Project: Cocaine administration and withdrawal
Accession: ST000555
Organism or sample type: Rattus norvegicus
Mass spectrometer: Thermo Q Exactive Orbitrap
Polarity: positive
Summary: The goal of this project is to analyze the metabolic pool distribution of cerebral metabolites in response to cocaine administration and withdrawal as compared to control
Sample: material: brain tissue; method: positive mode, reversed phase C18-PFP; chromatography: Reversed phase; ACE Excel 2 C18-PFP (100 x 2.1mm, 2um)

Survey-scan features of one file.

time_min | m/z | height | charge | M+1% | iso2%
2.02 | 403.7 | 4.3e4 | - | - | -
2.02 | 420.1 | 2.8e4 | - | - | -
2.02 | 594.1 | 1.3e5 | 1 | 48 | 14
2.02 | 601.5 | 8.2e4 | - | - | -
2.02 | 593.4 | 4.8e4 | - | - | -
2.02 | 403.3 | 3.3e4 | - | - | -
2.03 | 601.9 | 7.6e4 | - | - | -
2.03 | 242.1 | 6.7e4 | - | - | -
2.03 | 492.2 | 5.9e4 | 1 | 41 | -
2.03 | 437.7 | 5.4e4 | - | - | -
2.03 | 319.0 | 4.4e4 | - | - | -
2.03 | 361.4 | 3.1e4 | - | - | -
2.04 | 95.4 | 8.0e4 | - | - | -
2.04 | 238.2 | 8.0e4 | - | - | -
2.04 | 520.0 | 1.1e5 | 1 | 40 | -
2.04 | 382.0 | 7.1e4 | 1 | 39 | -
2.04 | 184.2 | 5.2e4 | - | - | -
2.04 | 237.2 | 3.9e4 | - | - | -
2.04 | 378.9 | 3.8e4 | - | - | -
2.05 | 631.3 | 6.7e4 | - | - | -
2.05 | 475.1 | 3.5e4 | 1 | 51 | -
2.06 | 714.1 | 9.9e4 | - | - | -
2.06 | 257.1 | 9.5e4 | - | - | -
2.06 | 380.2 | 7.1e4 | - | - | -
2.06 | 731.9 | 5.8e4 | - | - | -
2.06 | 698.4 | 4.0e4 | - | - | -
2.06 | 769.0 | 4.0e4 | - | - | -
2.06 | 409.6 | 3.3e4 | - | - | -
2.06 | 456.7 | 2.9e4 | - | - | -
2.07 | 699.0 | 5.8e4 | 1 | 37 | -
2.07 | 545.8 | 3.9e4 | 1 | 46 | 23
2.07 | 757.0 | 3.8e4 | - | - | -
2.07 | 363.6 | 3.6e4 | - | - | -
2.07 | 381.1 | 3.5e4 | - | - | -
2.07 | 511.1 | 3.3e4 | - | - | -
2.08 | 420.1 | 9.3e4 | 1 | 11 | -
2.08 | 180.2 | 9.2e4 | - | - | -
2.08 | 232.2 | 6.4e4 | - | - | -
2.08 | 428.0 | 6.0e4 | - | - | -
2.08 | 201.0 | 5.2e4 | - | - | -
